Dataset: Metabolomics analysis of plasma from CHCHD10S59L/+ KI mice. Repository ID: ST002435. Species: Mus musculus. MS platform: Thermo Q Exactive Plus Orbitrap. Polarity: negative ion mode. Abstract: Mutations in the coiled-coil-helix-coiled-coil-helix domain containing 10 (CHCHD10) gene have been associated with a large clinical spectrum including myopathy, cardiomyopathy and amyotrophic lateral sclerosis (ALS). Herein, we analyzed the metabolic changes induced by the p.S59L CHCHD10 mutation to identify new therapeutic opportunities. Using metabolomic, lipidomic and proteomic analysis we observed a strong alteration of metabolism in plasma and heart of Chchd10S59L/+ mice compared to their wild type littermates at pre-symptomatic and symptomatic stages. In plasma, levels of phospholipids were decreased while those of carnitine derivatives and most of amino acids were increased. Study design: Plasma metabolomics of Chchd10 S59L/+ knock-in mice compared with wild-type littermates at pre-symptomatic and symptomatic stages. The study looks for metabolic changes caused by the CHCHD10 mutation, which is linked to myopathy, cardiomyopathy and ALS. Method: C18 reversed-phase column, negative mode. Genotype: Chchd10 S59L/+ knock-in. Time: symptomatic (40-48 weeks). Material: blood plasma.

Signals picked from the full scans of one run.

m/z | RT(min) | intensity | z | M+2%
112.997 | 7.99 | 5.7e4 | - | -
115.907 | 7.99 | 5.3e4 | - | -
92.928 | 8.00 | 7.0e4 | - | -
121.028 | 8.01 | 2.4e5 | - | -
213.077 | 8.01 | 2.0e5 | - | -
269.188 | 8.02 | 9.5e4 | - | -
118.932 | 8.03 | 1.0e5 | - | -
141.091 | 8.03 | 5.9e4 | - | -
301.091 | 8.03 | 5.4e4 | - | -
165.019 | 8.04 | 2.7e5 | - | -
253.070 | 8.04 | 5.8e4 | - | -
92.928 | 8.04 | 7.0e4 | - | -
99.007 | 8.05 | 9.1e4 | - | -
118.932 | 8.05 | 8.7e4 | - | -
92.928 | 8.07 | 7.6e4 | - | -
118.932 | 8.07 | 9.8e4 | - | -
158.081 | 8.08 | 2.1e5 | - | -
118.932 | 8.09 | 1.3e5 | - | -
99.007 | 8.09 | 8.5e4 | - | -
323.107 | 8.10 | 1.0e5 | - | -
146.923 | 8.10 | 6.0e4 | - | -
99.007 | 8.12 | 1.1e5 | - | -
231.087 | 8.12 | 1.0e5 | - | -
145.930 | 8.15 | 5.9e4 | - | -
169.086 | 8.15 | 9.4e4 | - | -
72.992 | 8.15 | 5.4e4 | - | -
92.928 | 8.16 | 8.0e4 | - | -
215.092 | 8.17 | 2.4e5 | - | -
361.118 | 8.18 | 2.1e5 | 1 | -
92.928 | 8.19 | 8.1e4 | - | -
99.007 | 8.21 | 9.7e4 | - | -
269.115 | 8.21 | 5.4e4 | - | -
256.091 | 8.22 | 7.7e4 | - | -
146.923 | 8.22 | 5.8e4 | - | -
277.070 | 8.23 | 8.3e4 | - | -
223.951 | 8.23 | 5.4e4 | - | -
283.119 | 8.24 | 7.7e4 | - | -
92.928 | 8.24 | 6.9e4 | - | -
99.007 | 8.25 | 1.1e5 | - | -
116.915 | 8.26 | 5.7e4 | - | -
112.972 | 8.26 | 5.6e4 | - | -
100.925 | 8.28 | 1.4e5 | - | -
241.119 | 8.28 | 9.4e4 | - | -
99.007 | 8.28 | 8.6e4 | - | -
92.928 | 8.28 | 6.2e4 | - | -
329.839 | 8.30 | 7.7e4 | - | -
285.099 | 8.30 | 6.2e4 | - | -
118.932 | 8.30 | 1.1e5 | - | -
319.104 | 8.32 | 1.3e5 | 1 | -
99.007 | 8.35 | 9.5e4 | - | -
92.928 | 8.35 | 9.1e4 | - | -
227.104 | 8.35 | 8.2e4 | - | -
204.966 | 8.35 | 5.5e4 | - | -
113.023 | 8.36 | 2.4e5 | - | -
144.903 | 8.36 | 5.6e4 | - | -
217.108 | 8.37 | 1.4e5 | - | -
271.119 | 8.37 | 6.7e4 | - | -
390.208 | 8.39 | 6.8e4 | - | -
146.923 | 8.39 | 6.8e4 | - | -
99.007 | 8.41 | 8.7e4 | - | -
185.081 | 8.42 | 2.2e5 | - | -
174.828 | 8.42 | 8.2e4 | - | -
115.932 | 8.42 | 6.0e4 | - | -
375.878 | 8.42 | 5.5e4 | - | -
227.092 | 8.43 | 1.3e5 | 1 | -
202.108 | 8.43 | 5.5e4 | - | -
330.204 | 8.45 | 9.1e4 | - | -
129.975 | 8.45 | 1.0e5 | - | -
146.923 | 8.45 | 6.2e4 | - | -
301.141 | 8.45 | 6.2e4 | - | -
116.914 | 8.45 | 6.0e4 | - | -
99.007 | 8.46 | 9.7e4 | - | -
92.928 | 8.46 | 9.1e4 | - | -
237.075 | 8.46 | 6.6e4 | - | -
173.101 | 8.48 | 7.5e4 | - | -
157.050 | 8.48 | 7.0e4 | - | -
237.086 | 8.49 | 2.0e5 | 1 | -
215.103 | 8.49 | 2.6e5 | 1 | -
287.114 | 8.50 | 1.3e5 | - | -
143.070 | 8.50 | 8.7e4 | - | -
118.932 | 8.51 | 1.0e5 | - | -
204.096 | 8.51 | 7.1e4 | - | -
315.157 | 8.52 | 1.4e5 | - | -
146.923 | 8.52 | 6.6e4 | - | -
231.087 | 8.53 | 1.4e5 | - | -
225.074 | 8.53 | 9.9e4 | - | -
99.008 | 8.53 | 9.5e4 | - | -
198.922 | 8.53 | 9.4e4 | - | -
244.119 | 8.54 | 1.1e5 | - | -
247.119 | 8.54 | 1.7e5 | - | -
353.182 | 8.56 | 7.2e4 | - | -
192.066 | 8.56 | 7.1e4 | - | -
92.928 | 8.56 | 7.4e4 | - | -
305.112 | 8.57 | 7.0e4 | - | -
277.130 | 8.58 | 7.5e4 | - | -
118.932 | 8.58 | 1.0e5 | - | -
383.193 | 8.59 | 2.2e5 | - | -
243.088 | 8.60 | 8.0e4 | - | -
285.135 | 8.60 | 6.7e4 | - | -
289.093 | 8.61 | 1.6e5 | 1 | -
271.119 | 8.61 | 7.0e4 | - | -
239.054 | 8.62 | 1.3e5 | - | -
203.128 | 8.62 | 8.7e4 | - | -
241.119 | 8.64 | 7.6e4 | - | -
200.129 | 8.64 | 2.2e5 | 1 | -
146.923 | 8.64 | 5.6e4 | - | -
99.007 | 8.65 | 9.8e4 | - | -
118.932 | 8.65 | 1.1e5 | - | -
131.070 | 8.66 | 9.5e4 | - | -
125.096 | 8.66 | 5.7e4 | - | -
405.144 | 8.66 | 1.4e5 | - | -
179.034 | 8.66 | 9.3e4 | - | -
322.089 | 8.67 | 6.0e4 | - | -
326.904 | 8.67 | 5.3e4 | - | -
214.108 | 8.68 | 5.9e4 | - | -
146.923 | 8.68 | 5.8e4 | - | -
274.130 | 8.69 | 9.8e4 | - | -
92.928 | 8.69 | 9.2e4 | - | -
201.113 | 8.69 | 8.8e4 | - | -
99.007 | 8.69 | 7.9e4 | - | -
232.915 | 8.69 | 7.8e4 | - | -
317.125 | 8.69 | 6.0e4 | - | -
100.925 | 8.69 | 1.6e5 | - | -
309.146 | 8.69 | 8.8e4 | - | -
245.103 | 8.70 | 6.9e4 | - | -
297.901 | 8.70 | 6.4e4 | - | -
144.045 | 8.70 | 5.3e4 | - | -
99.007 | 8.71 | 7.5e4 | - | -
118.932 | 8.71 | 1.1e5 | - | -
146.922 | 8.72 | 6.6e4 | - | -
249.075 | 8.72 | 7.8e4 | - | -
433.873 | 8.72 | 5.3e4 | - | -
90.932 | 8.73 | 2.4e5 | - | -
231.087 | 8.74 | 1.8e5 | - | -
193.951 | 8.74 | 1.8e5 | - | -
275.104 | 8.74 | 8.2e4 | - | -
253.070 | 8.74 | 5.3e4 | - | -
355.102 | 8.76 | 7.2e4 | - | -
230.140 | 8.76 | 1.6e5 | - | -
92.928 | 8.76 | 8.4e4 | - | -
287.114 | 8.78 | 2.9e5 | 1 | -
440.890 | 8.78 | 5.8e4 | - | -
334.123 | 8.78 | 5.5e4 | - | -
138.019 | 8.78 | 8.3e4 | - | -
309.096 | 8.79 | 6.3e4 | - | -
439.889 | 8.79 | 5.7e4 | - | -
249.023 | 8.79 | 8.5e4 | - | -
427.859 | 8.80 | 5.6e4 | - | -
289.935 | 8.80 | 6.5e4 | - | -
315.107 | 8.81 | 2.3e5 | 1 | -
306.919 | 8.81 | 6.7e4 | - | -
255.088 | 8.81 | 1.2e5 | - | -
146.922 | 8.81 | 6.6e4 | - | -
359.872 | 8.82 | 8.9e4 | - | -
383.094 | 8.82 | 5.4e4 | - | -
384.936 | 8.82 | 9.2e4 | - | -
110.942 | 8.82 | 5.8e4 | - | -
229.072 | 8.83 | 6.5e4 | - | -
238.932 | 8.83 | 7.3e4 | - | -
166.924 | 8.83 | 1.5e5 | - | -
397.208 | 8.83 | 6.6e4 | - | -
241.108 | 8.84 | 5.7e4 | - | -
118.932 | 8.84 | 1.2e5 | - | -
92.928 | 8.85 | 7.5e4 | - | -
243.088 | 8.86 | 9.4e4 | - | -
427.219 | 8.87 | 1.8e5 | - | -
211.097 | 8.87 | 1.6e5 | 1 | -
269.104 | 8.87 | 1.5e5 | - | -
321.010 | 8.87 | 8.8e4 | - | -
191.946 | 8.87 | 5.9e4 | - | -
301.130 | 8.88 | 1.5e5 | 1 | -
249.075 | 8.88 | 1.0e5 | - | -
340.995 | 8.88 | 8.8e4 | - | -
329.125 | 8.88 | 5.8e4 | - | -
146.922 | 8.88 | 5.4e4 | - | -
151.039 | 8.88 | 8.0e4 | - | -
314.994 | 8.88 | 7.6e4 | - | -
277.003 | 8.89 | 1.0e5 | - | -
83.049 | 8.89 | 9.1e4 | - | -
357.998 | 8.89 | 8.3e4 | - | -
146.922 | 8.89 | 8.2e4 | - | -
149.060 | 8.89 | 7.4e4 | - | -
414.121 | 8.89 | 6.9e4 | - | -
363.104 | 8.89 | 7.4e4 | - | -
241.057 | 8.90 | 1.6e5 | - | -
99.007 | 8.90 | 1.1e5 | - | -
475.088 | 8.90 | 9.1e4 | - | -
309.045 | 8.90 | 7.4e4 | - | -
386.994 | 8.90 | 7.4e4 | - | -
332.043 | 8.90 | 7.3e4 | - | -
344.990 | 8.90 | 6.1e4 | - | -
165.055 | 8.90 | 5.9e4 | - | -
293.041 | 8.90 | 5.3e4 | - | -
117.018 | 8.90 | 2.3e5 | - | -
393.010 | 8.90 | 2.0e5 | - | -
275.008 | 8.90 | 2.0e5 | - | -
241.069 | 8.90 | 1.6e5 | - | -
247.006 | 8.90 | 1.4e5 | - | -
468.071 | 8.90 | 1.4e5 | 1 | -
147.029 | 8.90 | 9.6e4 | - | -
274.167 | 8.90 | 7.7e4 | - | -
429.091 | 8.90 | 6.5e4 | - | -
307.078 | 8.90 | 5.9e4 | - | -
467.014 | 8.90 | 5.8e4 | - | -
125.023 | 8.91 | 1.9e5 | - | -
334.982 | 8.91 | 1.8e5 | - | -
279.026 | 8.91 | 1.8e5 | - | -
100.925 | 8.91 | 1.6e5 | - | -
314.011 | 8.91 | 1.1e5 | - | -
193.050 | 8.91 | 9.9e4 | - | -
372.013 | 8.91 | 9.0e4 | - | -
256.005 | 8.91 | 8.7e4 | - | -
259.119 | 8.91 | 8.3e4 | - | -
281.001 | 8.91 | 7.3e4 | - | -
281.015 | 8.91 | 7.3e4 | - | -
155.071 | 8.91 | 6.7e4 | - | -
233.037 | 8.91 | 6.7e4 | - | -
275.054 | 8.91 | 6.2e4 | - | -
536.058 | 8.91 | 5.8e4 | - | -
78.958 | 8.91 | 5.3e4 | - | -
255.020 | 8.91 | 1.3e5 | - | -
453.980 | 8.91 | 1.2e5 | 1 | -
367.987 | 8.91 | 1.2e5 | - | -
183.066 | 8.91 | 6.0e4 | - | -
259.083 | 8.91 | 6.0e4 | - | -
323.172 | 8.91 | 6.0e4 | - | -
403.091 | 8.91 | 5.8e4 | - | -
447.964 | 8.91 | 5.4e4 | - | -
231.040 | 8.91 | 2.1e5 | - | -
163.076 | 8.91 | 6.4e4 | - | -
338.110 | 8.91 | 5.4e4 | - | -
342.995 | 8.92 | 1.1e5 | - | -
176.089 | 8.92 | 8.5e4 | - | -
203.129 | 8.92 | 8.4e4 | - | -
127.075 | 8.92 | 7.6e4 | - | -
343.930 | 8.92 | 6.4e4 | - | -
321.156 | 8.92 | 5.7e4 | - | -
96.968 | 8.92 | 2.1e5 | - | -
307.976 | 8.92 | 1.0e5 | - | -
316.009 | 8.92 | 8.9e4 | - | -
481.105 | 8.92 | 8.0e4 | - | -
347.013 | 8.92 | 7.7e4 | - | -
328.965 | 8.92 | 6.8e4 | - | -
138.868 | 8.93 | 6.3e4 | - | -
261.028 | 8.93 | 5.8e4 | - | -
122.024 | 8.93 | 1.3e5 | - | -
173.140 | 8.93 | 1.2e5 | - | -
460.998 | 8.93 | 1.0e5 | - | -
283.130 | 8.93 | 7.9e4 | - | -
285.135 | 8.94 | 8.6e4 | - | -
399.027 | 8.94 | 1.5e5 | - | -
356.256 | 8.94 | 5.7e4 | - | -
243.124 | 8.95 | 1.4e5 | - | -
171.946 | 8.95 | 1.0e5 | - | -
208.935 | 8.95 | 5.5e4 | - | -
146.922 | 8.95 | 6.8e4 | - | -
299.114 | 8.96 | 1.8e5 | - | -
261.135 | 8.96 | 1.5e5 | - | -
103.039 | 8.98 | 1.3e5 | - | -
251.090 | 8.98 | 1.3e5 | - | -
217.865 | 8.98 | 7.8e4 | - | -
100.932 | 8.98 | 8.3e4 | - | -
239.090 | 8.99 | 7.0e4 | - | -
157.862 | 8.99 | 5.8e4 | - | -
199.097 | 8.99 | 2.7e5 | - | -
239.077 | 8.99 | 9.5e4 | - | -
92.928 | 9.00 | 9.3e4 | - | -
175.097 | 9.00 | 5.6e4 | - | -
133.050 | 9.01 | 1.5e5 | - | -
334.036 | 9.01 | 5.7e4 | - | -
143.034 | 9.01 | 2.1e5 | - | -
158.090 | 9.02 | 1.9e5 | - | -
257.102 | 9.02 | 6.9e4 | - | -
225.074 | 9.03 | 2.0e5 | - | -
189.113 | 9.03 | 7.9e4 | - | -
146.923 | 9.03 | 7.8e4 | - | -
202.108 | 9.03 | 2.1e5 | - | -
287.045 | 9.03 | 6.9e4 | - | -
293.063 | 9.03 | 6.3e4 | - | -
210.113 | 9.04 | 2.1e5 | - | -
236.930 | 9.04 | 9.8e4 | - | -
449.171 | 9.04 | 8.9e4 | - | -
92.928 | 9.04 | 8.2e4 | - | -
197.081 | 9.04 | 7.6e4 | - | -
123.901 | 9.04 | 7.0e4 | - | -
213.915 | 9.04 | 6.8e4 | - | -
242.140 | 9.04 | 8.7e4 | - | -
325.130 | 9.04 | 6.3e4 | - | -
163.897 | 9.05 | 7.9e4 | - | -
200.129 | 9.06 | 6.3e4 | - | -
215.868 | 9.07 | 1.1e5 | - | -
273.135 | 9.07 | 1.0e5 | - | -
229.874 | 9.07 | 6.1e4 | - | -
229.003 | 9.07 | 6.0e4 | - | -
78.958 | 9.07 | 5.6e4 | - | -
118.932 | 9.07 | 1.4e5 | - | -
471.245 | 9.07 | 1.1e5 | - | -
228.088 | 9.07 | 5.5e4 | - | -
269.103 | 9.08 | 8.5e4 | - | -
351.905 | 9.08 | 6.4e4 | - | -
255.088 | 9.08 | 1.4e5 | - | -
441.235 | 9.08 | 6.1e4 | - | -
191.071 | 9.10 | 8.8e4 | - | -
226.108 | 9.10 | 8.4e4 | - | -
160.069 | 9.10 | 5.3e4 | - | -
219.951 | 9.11 | 1.8e5 | - | -
118.965 | 9.11 | 7.6e4 | - | -
92.928 | 9.12 | 8.4e4 | - | -
288.146 | 9.12 | 7.4e4 | - | -
218.982 | 9.12 | 1.3e5 | - | -
115.933 | 9.12 | 1.0e5 | - | -
112.997 | 9.12 | 7.8e4 | - | -
116.941 | 9.12 | 7.5e4 | - | -
236.930 | 9.13 | 1.1e5 | - | -
159.102 | 9.14 | 2.8e5 | - | -
231.124 | 9.14 | 1.8e5 | - | -
261.135 | 9.15 | 1.0e5 | - | -
241.119 | 9.15 | 1.2e5 | - | -
115.907 | 9.15 | 7.5e4 | - | -
303.109 | 9.15 | 6.3e4 | - | -
112.972 | 9.15 | 5.6e4 | - | -
297.146 | 9.16 | 6.4e4 | - | -
239.054 | 9.16 | 6.0e4 | - | -
369.117 | 9.16 | 1.9e5 | 1 | -
146.923 | 9.16 | 6.3e4 | - | -
127.075 | 9.17 | 1.6e5 | - | -
115.932 | 9.18 | 7.6e4 | - | -
365.182 | 9.18 | 7.5e4 | - | -
215.129 | 9.18 | 6.6e4 | - | -
116.940 | 9.18 | 5.6e4 | - | -
317.125 | 9.18 | 5.5e4 | - | -
92.928 | 9.18 | 8.3e4 | - | -
141.091 | 9.19 | 7.6e4 | - | -
163.076 | 9.20 | 1.7e5 | - | -
118.932 | 9.20 | 1.2e5 | - | -
92.928 | 9.20 | 7.6e4 | - | -
239.093 | 9.20 | 9.7e4 | - | -
104.953 | 9.21 | 1.9e5 | - | -
203.129 | 9.21 | 1.1e5 | - | -
159.978 | 9.21 | 7.5e4 | - | -
420.842 | 9.21 | 6.2e4 | - | -
236.093 | 9.22 | 1.4e5 | - | -
235.020 | 9.22 | 1.2e5 | - | -
216.124 | 9.22 | 7.6e4 | - | -
323.107 | 9.22 | 7.1e4 | - | -
315.146 | 9.24 | 1.0e5 | - | -
269.102 | 9.24 | 7.4e4 | - | -
272.151 | 9.24 | 6.1e4 | - | -
146.922 | 9.24 | 5.8e4 | - | -
331.140 | 9.24 | 1.2e5 | - | -
251.090 | 9.24 | 1.1e5 | - | -
273.135 | 9.25 | 1.3e5 | - | -
256.156 | 9.25 | 7.8e4 | - | -
222.950 | 9.26 | 1.2e5 | - | -
92.928 | 9.27 | 8.3e4 | - | -
515.272 | 9.27 | 7.6e4 | - | -
146.923 | 9.27 | 5.8e4 | - | -
279.085 | 9.27 | 1.7e5 | - | -
303.914 | 9.28 | 5.8e4 | - | -
169.086 | 9.28 | 1.3e5 | - | -
249.075 | 9.29 | 9.1e4 | - | -
251.101 | 9.30 | 2.8e5 | - | -
179.034 | 9.30 | 1.4e5 | - | -
130.965 | 9.30 | 5.6e4 | - | -
258.135 | 9.30 | 1.6e5 | - | -
225.113 | 9.30 | 7.6e4 | - | -
125.096 | 9.30 | 6.8e4 | - | -
319.089 | 9.30 | 6.8e4 | - | -
415.198 | 9.30 | 6.6e4 | - | -
323.162 | 9.30 | 5.3e4 | - | -
92.928 | 9.31 | 8.7e4 | - | -
170.943 | 9.31 | 6.2e4 | - | -
267.085 | 9.32 | 1.1e5 | - | -
287.151 | 9.32 | 9.5e4 | - | -
493.197 | 9.32 | 5.9e4 | - | -
203.129 | 9.33 | 1.2e5 | - | -
135.044 | 9.33 | 7.1e4 | - | -
317.125 | 9.34 | 8.5e4 | - | -
331.078 | 9.35 | 2.8e5 | 1 | -
118.932 | 9.35 | 1.3e5 | - | -
325.061 | 9.35 | 1.2e5 | - | -
232.915 | 9.36 | 1.1e5 | - | -
166.924 | 9.36 | 1.7e5 | - | -
306.919 | 9.36 | 1.1e5 | - | -
223.061 | 9.36 | 7.8e4 | - | -
170.944 | 9.36 | 6.3e4 | - | -
399.065 | 9.36 | 5.9e4 | - | -
282.133 | 9.36 | 1.3e5 | - | -
146.923 | 9.36 | 7.8e4 | - | -
339.145 | 9.36 | 6.2e4 | - | -
213.055 | 9.37 | 6.8e4 | - | -
255.088 | 9.37 | 8.6e4 | - | -
255.135 | 9.37 | 6.8e4 | - | -
375.878 | 9.37 | 5.6e4 | - | -
218.111 | 9.38 | 1.8e5 | - | -
215.148 | 9.38 | 1.3e5 | - | -
256.156 | 9.38 | 9.2e4 | - | -
427.859 | 9.38 | 6.4e4 | - | -
307.079 | 9.39 | 6.6e4 | - | -
239.090 | 9.39 | 2.4e5 | 1 | -
